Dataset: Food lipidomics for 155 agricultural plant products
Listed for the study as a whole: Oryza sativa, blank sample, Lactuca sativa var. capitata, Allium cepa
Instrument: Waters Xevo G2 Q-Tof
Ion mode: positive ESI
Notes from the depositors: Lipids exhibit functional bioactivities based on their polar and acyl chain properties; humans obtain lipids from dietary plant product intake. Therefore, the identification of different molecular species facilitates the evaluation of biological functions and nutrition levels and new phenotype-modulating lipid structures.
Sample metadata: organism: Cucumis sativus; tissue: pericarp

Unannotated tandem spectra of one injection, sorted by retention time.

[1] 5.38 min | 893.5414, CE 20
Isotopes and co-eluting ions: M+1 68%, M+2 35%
555.224 (88%);
556.224 (49%);
557.190 (5%);
557.227 (21%);
583.213 (16%);
583.235 (7%);
584.223 (13%);
614.237 (56%);
615.243 (100%);
616.240 (56%);
617.244 (17%);
893.540 (49%)

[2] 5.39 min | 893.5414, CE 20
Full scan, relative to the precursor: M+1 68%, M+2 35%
481.182 (7%);
555.224 (91%);
556.230 (33%);
557.221 (9%);
582.207 (5%);
583.217 (20%);
583.242 (5%);
584.223 (7%);
614.232 (66%);
615.243 (100%);
616.245 (50%);
617.248 (19%);
893.543 (38%)

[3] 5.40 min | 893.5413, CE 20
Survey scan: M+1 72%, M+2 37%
442.204 (8%);
481.182 (5%);
483.216 (5%);
555.222 (67%);
555.255 (7%);
556.231 (39%);
557.224 (15%);
583.217 (19%);
584.212 (5%);
584.244 (5%);
614.235 (48%);
615.203 (7%);
615.247 (100%);
616.247 (45%);
617.237 (7%);
617.269 (6%);
647.997 (6%);
835.535 (4%)

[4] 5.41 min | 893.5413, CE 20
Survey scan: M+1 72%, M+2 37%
481.192 (11%);
482.199 (5%);
555.219 (100%);
556.223 (42%);
557.188 (5%);
557.222 (20%);
557.247 (5%);
583.216 (18%);
584.203 (6%);
584.234 (10%);
585.230 (5%);
614.238 (58%);
615.244 (100%);
616.190 (4%);
616.236 (45%);
616.270 (12%);
617.241 (19%);
893.546 (29%)

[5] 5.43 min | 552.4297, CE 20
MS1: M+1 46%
105.071 (18%);
119.090 (73%);
120.093 (17%);
121.099 (36%);
131.082 (28%);
137.132 (18%);
145.100 (30%);
147.122 (27%);
157.098 (40%);
159.115 (26%);
163.138 (18%);
170.106 (22%);
173.132 (100%);
174.138 (19%);
177.165 (22%);
183.116 (85%);
185.132 (20%);
186.139 (28%);
197.139 (23%);
201.162 (24%);
211.149 (31%);
230.197 (19%);
235.158 (21%);
237.164 (23%);
239.240 (19%);
251.182 (24%);
254.204 (29%);
260.151 (39%);
265.122 (47%);
265.191 (18%);
269.220 (23%);
289.946 (28%);
399.298 (54%);
460.348 (23%);
460.375 (23%);
552.433 (39%)

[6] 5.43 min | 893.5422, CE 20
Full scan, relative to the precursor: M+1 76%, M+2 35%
481.190 (4%);
555.222 (100%);
556.225 (35%);
557.227 (12%);
583.197 (7%);
583.225 (20%);
584.231 (9%);
585.220 (10%);
614.209 (15%);
614.242 (31%);
615.240 (74%);
616.250 (42%);
617.249 (16%);
893.542 (44%)

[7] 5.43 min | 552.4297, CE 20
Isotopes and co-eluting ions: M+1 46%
107.084 (24%);
109.100 (34%);
119.083 (58%);
119.089 (24%);
123.121 (27%);
133.065 (35%);
133.102 (25%);
139.115 (25%);
143.093 (22%);
144.089 (32%);
145.099 (100%);
147.115 (66%);
157.103 (53%);
159.112 (36%);
159.124 (31%);
161.133 (39%);
173.137 (28%);
175.154 (45%);
184.126 (29%);
187.145 (23%);
189.128 (34%);
195.116 (22%);
199.148 (22%);
209.133 (86%);
211.145 (53%);
216.126 (59%);
224.146 (28%);
225.153 (39%);
239.175 (23%);
240.180 (86%);
271.175 (30%);
447.380 (25%);
449.323 (22%);
460.370 (77%);
461.359 (53%);
552.430 (25%)

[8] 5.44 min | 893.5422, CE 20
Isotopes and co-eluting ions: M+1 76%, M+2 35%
555.225 (88%);
556.200 (14%);
556.231 (45%);
557.224 (11%);
557.245 (4%);
558.207 (7%);
583.221 (25%);
584.216 (12%);
613.277 (4%);
614.223 (29%);
614.246 (58%);
615.239 (100%);
616.234 (31%);
616.258 (23%);
617.248 (19%);
623.822 (5%)

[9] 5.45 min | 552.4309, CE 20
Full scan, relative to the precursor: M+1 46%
105.067 (24%);
107.086 (54%);
109.101 (26%);
119.088 (28%);
119.095 (15%);
121.101 (17%);
122.105 (16%);
131.083 (15%);
131.092 (15%);
133.098 (16%);
135.116 (24%);
143.085 (26%);
144.094 (16%);
147.117 (37%);
157.101 (27%);
158.113 (17%);
159.112 (43%);
161.135 (16%);
169.100 (19%);
171.117 (33%);
172.117 (18%);
173.132 (21%);
173.140 (14%);
185.135 (17%);
187.134 (22%);
195.114 (18%);
206.100 (100%);
209.138 (16%);
211.152 (25%);
214.140 (14%);
221.126 (17%);
241.192 (42%);
261.175 (14%);
307.212 (15%);
460.358 (63%);
461.374 (22%)

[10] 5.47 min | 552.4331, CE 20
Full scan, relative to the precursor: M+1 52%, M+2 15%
105.073 (20%);
107.085 (31%);
119.086 (59%);
120.091 (44%);
121.097 (23%);
121.106 (24%);
133.088 (32%);
135.115 (20%);
141.066 (54%);
145.101 (45%);
147.111 (52%);
157.097 (28%);
157.104 (20%);
159.122 (51%);
160.118 (22%);
161.134 (100%);
171.116 (31%);
173.136 (55%);
185.134 (53%);
186.138 (26%);
189.127 (24%);
191.139 (31%);
194.111 (21%);
195.114 (26%);
197.128 (34%);
198.145 (25%);
199.146 (22%);
201.164 (31%);
209.133 (34%);
223.150 (37%);
247.149 (22%);
268.131 (46%);
281.233 (39%);
305.217 (28%);
307.240 (40%);
460.387 (56%)

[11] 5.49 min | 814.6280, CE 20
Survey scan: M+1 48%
121.097 (8%);
184.063 (9%);
184.075 (22%);
629.545 (5%);
671.591 (7%);
672.593 (24%);
673.613 (15%);
676.408 (6%);
685.603 (100%);
686.594 (25%);
686.621 (26%);
687.621 (14%);
812.614 (4%)

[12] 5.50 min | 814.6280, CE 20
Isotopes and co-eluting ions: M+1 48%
120.083 (10%);
184.073 (14%);
188.146 (7%);
671.557 (8%);
671.608 (7%);
672.596 (35%);
672.638 (9%);
673.609 (22%);
685.573 (23%);
685.610 (100%);
686.605 (30%);
686.636 (21%);
690.417 (6%)

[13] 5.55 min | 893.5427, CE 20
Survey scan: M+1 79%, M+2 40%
555.221 (62%);
556.225 (30%);
557.198 (5%);
557.231 (7%);
614.234 (100%);
615.239 (78%);
616.237 (36%);
616.265 (11%);
617.243 (13%);
893.539 (28%)

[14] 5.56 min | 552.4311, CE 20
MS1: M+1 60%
105.075 (33%);
119.087 (87%);
120.088 (39%);
122.109 (38%);
123.115 (49%);
131.087 (80%);
132.095 (31%);
133.098 (91%);
135.117 (59%);
157.105 (70%);
159.121 (35%);
161.132 (30%);
171.118 (51%);
172.123 (92%);
173.128 (54%);
177.167 (32%);
182.107 (31%);
186.133 (40%);
187.143 (72%);
199.141 (96%);
207.118 (65%);
209.131 (34%);
228.178 (36%);
240.198 (64%);
244.214 (55%);
249.163 (33%);
265.180 (36%);
265.192 (34%);
278.213 (33%);
281.221 (33%);
288.172 (92%);
325.274 (43%);
345.144 (46%);
381.241 (31%);
385.285 (30%);
460.368 (100%)

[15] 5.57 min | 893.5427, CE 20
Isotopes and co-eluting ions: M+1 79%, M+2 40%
481.191 (4%);
555.225 (74%);
556.226 (39%);
557.229 (14%);
583.215 (5%);
614.238 (100%);
615.242 (98%);
616.243 (48%);
617.246 (16%);
893.542 (23%)

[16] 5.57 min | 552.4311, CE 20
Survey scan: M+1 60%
105.072 (24%);
109.063 (79%);
111.071 (30%);
113.098 (16%);
119.088 (66%);
121.100 (69%);
130.078 (23%);
131.077 (14%);
133.103 (14%);
135.110 (17%);
135.120 (17%);
144.080 (19%);
147.118 (16%);
157.107 (100%);
162.137 (17%);
165.134 (28%);
169.104 (32%);
171.123 (28%);
175.146 (38%);
177.164 (61%);
178.165 (18%);
181.101 (19%);
183.114 (23%);
185.129 (34%);
187.148 (16%);
191.147 (15%);
203.146 (28%);
209.136 (28%);
217.170 (44%);
227.174 (28%);
231.182 (23%);
241.191 (26%);
241.207 (21%);
249.173 (19%);
460.368 (44%);
461.380 (22%)

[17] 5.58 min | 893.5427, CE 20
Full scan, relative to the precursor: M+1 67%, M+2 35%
481.194 (5%);
555.221 (69%);
556.227 (34%);
557.226 (21%);
583.224 (6%);
614.236 (93%);
615.242 (100%);
616.242 (52%);
617.246 (15%);
893.545 (27%)

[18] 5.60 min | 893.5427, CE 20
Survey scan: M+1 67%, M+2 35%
481.183 (8%);
555.224 (71%);
556.227 (34%);
557.221 (11%);
583.221 (5%);
614.183 (4%);
614.236 (100%);
615.246 (98%);
616.218 (12%);
616.243 (43%);
617.245 (17%);
893.551 (19%)

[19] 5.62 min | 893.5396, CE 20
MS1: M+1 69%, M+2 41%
481.184 (5%);
555.224 (61%);
556.226 (30%);
557.231 (15%);
583.205 (4%);
614.238 (100%);
615.240 (97%);
616.213 (9%);
616.242 (37%);
617.247 (14%);
893.528 (18%)

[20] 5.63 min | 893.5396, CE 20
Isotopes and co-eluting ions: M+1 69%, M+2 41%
555.224 (59%);
556.227 (35%);
557.227 (8%);
583.213 (4%);
614.237 (99%);
615.244 (100%);
616.172 (6%);
616.241 (45%);
617.241 (19%);
893.537 (22%)

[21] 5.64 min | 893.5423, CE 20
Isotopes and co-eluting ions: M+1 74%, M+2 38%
544.829 (4%);
555.224 (73%);
556.226 (34%);
557.210 (10%);
557.233 (10%);
614.236 (85%);
615.239 (100%);
616.154 (5%);
616.241 (47%);
617.250 (14%);
893.546 (26%)

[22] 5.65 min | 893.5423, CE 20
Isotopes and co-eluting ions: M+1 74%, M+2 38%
481.195 (13%);
555.221 (71%);
556.227 (23%);
557.222 (18%);
558.224 (6%);
583.193 (5%);
583.220 (9%);
614.220 (45%);
614.242 (100%);
615.244 (94%);
615.268 (28%);
616.201 (16%);
616.241 (53%);
617.226 (10%);
617.266 (6%);
893.540 (29%)

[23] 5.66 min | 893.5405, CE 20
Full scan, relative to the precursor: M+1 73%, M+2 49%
555.215 (73%);
556.230 (37%);
557.232 (10%);
583.218 (9%);
584.213 (5%);
614.221 (44%);
614.244 (48%);
615.243 (100%);
616.246 (42%);
617.216 (5%);
617.246 (10%);
893.535 (25%)

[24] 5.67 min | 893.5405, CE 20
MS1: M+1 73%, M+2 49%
481.191 (6%);
482.188 (4%);
555.217 (41%);
555.245 (22%);
556.209 (10%);
556.231 (28%);
557.219 (10%);
579.101 (5%);
583.204 (9%);
584.210 (7%);
614.220 (26%);
614.243 (68%);
615.242 (100%);
616.247 (37%);
617.234 (6%);
893.546 (14%)

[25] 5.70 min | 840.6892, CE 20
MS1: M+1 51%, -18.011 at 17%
105.074 (6%);
184.073 (56%);
209.127 (4%);
245.232 (6%);
262.251 (100%);
263.255 (25%);
264.266 (6%);
280.260 (4%);
282.272 (11%);
642.587 (6%);
642.629 (42%);
643.611 (18%);
644.633 (20%);
645.597 (9%);
657.551 (23%);
657.581 (9%);
658.594 (10%);
660.625 (26%);
661.630 (22%);
662.622 (5%);
680.632 (5%);
680.677 (4%);
822.693 (36%);
823.692 (31%)

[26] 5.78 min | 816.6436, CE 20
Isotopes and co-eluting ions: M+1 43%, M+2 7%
107.088 (7%);
109.101 (9%);
123.120 (4%);
124.126 (4%);
184.076 (27%);
263.231 (5%);
319.263 (5%);
673.617 (22%);
674.618 (53%);
674.649 (9%);
675.600 (5%);
675.628 (10%);
687.631 (100%);
688.632 (52%);
689.629 (8%)

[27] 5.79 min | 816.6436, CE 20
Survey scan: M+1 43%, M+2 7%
109.104 (11%);
123.119 (5%);
135.112 (6%);
175.113 (5%);
184.075 (11%);
306.273 (7%);
319.237 (5%);
425.380 (5%);
673.618 (34%);
674.613 (93%);
675.606 (10%);
675.639 (7%);
685.557 (9%);
687.608 (54%);
687.638 (100%);
688.101 (4%);
688.504 (16%);
688.577 (4%);
688.631 (96%);
689.621 (12%);
689.651 (10%)

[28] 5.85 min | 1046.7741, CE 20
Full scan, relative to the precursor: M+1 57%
109.103 (5%);
110.109 (4%);
121.107 (7%);
148.120 (4%);
221.117 (5%);
240.227 (5%);
263.233 (18%);
264.219 (12%);
264.236 (14%);
337.262 (34%);
337.279 (54%);
338.280 (31%);
357.249 (5%);
425.269 (5%);
425.393 (100%);
425.428 (5%);
426.402 (23%);
427.416 (6%);
443.401 (6%);
555.223 (5%);
687.622 (80%);
688.614 (20%);
688.634 (44%);
689.627 (15%);
705.630 (18%);
705.668 (4%);
706.659 (5%);
1046.785 (8%)

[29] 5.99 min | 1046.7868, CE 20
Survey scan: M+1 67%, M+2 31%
109.103 (9%);
152.148 (14%);
168.853 (8%);
239.098 (16%);
239.183 (9%);
239.237 (44%);
261.223 (30%);
262.232 (6%);
264.248 (9%);
285.201 (10%);
313.271 (12%);
313.284 (8%);
314.281 (15%);
329.266 (9%);
335.242 (8%);
335.266 (7%);
336.262 (9%);
337.274 (24%);
339.227 (6%);
348.261 (7%);
397.257 (18%);
415.266 (100%);
416.268 (12%);
421.271 (10%);
422.260 (6%);
437.254 (6%);
439.262 (17%);
440.259 (6%);
573.523 (7%);
574.477 (6%);
575.518 (6%);
576.500 (6%);
615.503 (10%);
615.526 (7%);
616.501 (12%);
864.410 (7%)

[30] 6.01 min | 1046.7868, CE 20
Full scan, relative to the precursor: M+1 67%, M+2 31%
121.107 (12%);
159.035 (6%);
165.162 (9%);
201.174 (6%);
229.194 (8%);
237.216 (7%);
237.226 (8%);
238.220 (11%);
239.237 (35%);
240.242 (6%);
263.238 (6%);
263.252 (6%);
303.230 (7%);
313.274 (21%);
317.245 (11%);
335.255 (35%);
337.260 (13%);
338.266 (10%);
341.237 (8%);
355.228 (10%);
357.237 (6%);
385.222 (8%);
385.239 (6%);
397.261 (15%);
403.240 (6%);
415.265 (100%);
416.246 (14%);
416.262 (17%);
416.290 (7%);
421.255 (19%);
437.242 (10%);
439.266 (28%);
442.286 (6%);
575.495 (19%);
598.499 (10%);
616.515 (10%)

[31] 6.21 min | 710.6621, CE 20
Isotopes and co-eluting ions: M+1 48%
121.098 (6%);
123.125 (4%);
245.227 (14%);
250.251 (7%);
262.251 (53%);
263.230 (20%);
263.256 (5%);
280.266 (45%);
281.267 (9%);
298.273 (18%);
412.401 (13%);
412.426 (7%);
484.430 (6%);
595.455 (5%);
595.485 (4%);
596.468 (4%);
596.490 (6%);
597.485 (12%);
598.478 (6%);
656.635 (6%);
674.628 (32%);
674.658 (7%);
675.652 (12%);
675.694 (8%);
692.654 (100%);
693.651 (69%);
694.676 (8%);
710.657 (55%)

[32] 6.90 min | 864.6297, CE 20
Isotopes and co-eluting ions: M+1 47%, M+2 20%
109.097 (5%);
137.133 (12%);
161.129 (8%);
182.064 (12%);
189.168 (6%);
206.057 (8%);
231.087 (4%);
232.046 (5%);
260.109 (6%);
264.070 (81%);
265.066 (10%);
266.057 (9%);
266.082 (100%);
267.071 (5%);
267.091 (8%);
278.080 (6%);
288.145 (22%);
320.123 (8%);
339.300 (4%);
400.172 (7%);
456.244 (7%);
510.316 (7%);
524.312 (7%);
718.507 (11%);
727.510 (4%);
864.634 (49%)

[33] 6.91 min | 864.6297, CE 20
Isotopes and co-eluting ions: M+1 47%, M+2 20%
107.088 (8%);
109.099 (8%);
121.099 (11%);
123.115 (7%);
123.123 (6%);
149.135 (5%);
150.131 (5%);
176.160 (5%);
182.055 (5%);
218.051 (5%);
231.090 (6%);
232.043 (8%);
251.051 (18%);
252.070 (4%);
264.068 (88%);
265.056 (4%);
265.075 (11%);
266.082 (100%);
266.093 (28%);
267.085 (23%);
289.149 (5%);
294.241 (5%);
318.115 (9%);
319.128 (5%);
321.125 (5%);
334.167 (4%);
388.177 (9%);
456.240 (14%);
457.255 (4%);
523.305 (6%);
536.322 (11%);
579.362 (6%);
591.390 (6%);
659.411 (19%);
660.433 (7%);
864.642 (27%)

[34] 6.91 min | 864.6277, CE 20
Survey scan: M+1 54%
121.104 (15%);
135.116 (14%);
149.137 (6%);
161.137 (5%);
175.146 (4%);
189.170 (7%);
264.069 (97%);
265.073 (11%);
266.083 (100%);
267.089 (28%);
278.087 (5%);
317.112 (5%);
319.122 (5%);
320.113 (8%);
332.136 (6%);
396.221 (5%);
403.187 (6%);
443.253 (5%);
490.277 (5%);
591.393 (6%);
593.404 (11%);
864.624 (24%)

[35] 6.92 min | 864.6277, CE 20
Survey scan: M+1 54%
147.125 (5%);
204.057 (5%);
221.102 (4%);
232.031 (6%);
254.085 (4%);
260.101 (5%);
261.118 (5%);
264.059 (73%);
264.077 (51%);
265.066 (8%);
265.081 (12%);
266.080 (100%);
267.085 (23%);
278.094 (4%);
292.093 (4%);
320.138 (7%);
321.871 (14%);
344.144 (5%);
429.855 (4%);
442.241 (6%);
456.255 (6%);
463.290 (5%);
597.542 (6%);
754.492 (5%);
864.638 (25%)

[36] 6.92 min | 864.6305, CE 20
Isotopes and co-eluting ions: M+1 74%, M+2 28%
108.090 (15%);
147.115 (8%);
149.135 (4%);
161.130 (5%);
175.147 (6%);
201.165 (7%);
202.124 (5%);
204.042 (21%);
219.053 (5%);
232.035 (5%);
254.086 (4%);
264.068 (100%);
265.066 (10%);
265.080 (5%);
265.744 (5%);
266.074 (32%);
266.085 (70%);
267.085 (25%);
268.071 (5%);
304.110 (5%);
319.128 (5%);
320.136 (12%);
332.131 (5%);
387.191 (5%);
388.200 (14%);
456.254 (8%);
581.748 (6%);
660.401 (5%);
833.619 (9%);
864.620 (45%)

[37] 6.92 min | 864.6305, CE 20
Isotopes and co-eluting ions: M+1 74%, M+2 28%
107.078 (5%);
107.088 (4%);
121.103 (7%);
123.119 (8%);
137.133 (7%);
149.136 (6%);
189.161 (4%);
204.044 (18%);
206.053 (17%);
214.118 (5%);
236.072 (6%);
264.067 (100%);
265.071 (5%);
266.075 (37%);
266.084 (72%);
267.089 (23%);
320.133 (7%);
368.180 (7%);
389.205 (11%);
456.248 (5%);
456.266 (5%);
583.970 (5%);
786.630 (5%)

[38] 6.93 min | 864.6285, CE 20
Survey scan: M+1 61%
107.086 (6%);
109.099 (18%);
121.101 (8%);
123.112 (10%);
133.159 (27%);
135.114 (28%);
137.128 (7%);
149.134 (9%);
189.173 (5%);
206.067 (7%);
217.192 (7%);
217.201 (4%);
232.034 (5%);
233.175 (15%);
259.240 (7%);
264.067 (100%);
265.075 (15%);
266.081 (56%);
266.094 (23%);
267.081 (24%);
268.073 (23%);
319.131 (8%);
320.129 (10%);
332.132 (5%);
333.124 (5%);
346.150 (4%);
388.180 (5%);
400.210 (5%);
455.258 (9%);
456.247 (6%);
524.315 (10%);
580.368 (5%);
660.438 (8%);
728.515 (5%);
804.616 (6%);
864.629 (53%)

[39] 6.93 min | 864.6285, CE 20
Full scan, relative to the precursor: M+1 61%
109.102 (7%);
121.098 (4%);
123.120 (12%);
149.135 (7%);
161.135 (4%);
194.070 (6%);
206.062 (10%);
209.069 (4%);
218.067 (5%);
229.187 (7%);
232.048 (6%);
264.067 (97%);
265.068 (6%);
266.083 (100%);
267.089 (18%);
268.089 (4%);
272.075 (4%);
278.089 (9%);
286.113 (4%);
319.119 (5%);
387.177 (8%);
388.182 (5%);
456.255 (8%);
536.322 (5%);
660.438 (14%);
696.539 (13%);
729.452 (14%)

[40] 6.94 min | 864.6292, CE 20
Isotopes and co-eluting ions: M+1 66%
147.117 (6%);
150.131 (5%);
161.131 (11%);
173.124 (22%);
204.045 (7%);
205.070 (10%);
206.068 (11%);
207.076 (10%);
232.041 (6%);
264.061 (60%);
264.074 (27%);
265.074 (17%);
266.084 (100%);
267.090 (21%);
298.146 (5%);
306.112 (25%);
308.131 (6%);
320.137 (5%);
332.129 (9%);
346.146 (28%);
380.208 (6%);
388.181 (5%);
455.247 (5%);
456.253 (13%);
457.255 (8%);
473.291 (6%);
478.443 (8%);
482.259 (5%);
524.328 (5%);
536.331 (11%);
551.504 (9%);
656.584 (7%);
659.421 (9%);
673.415 (7%);
806.636 (5%);
864.617 (26%)
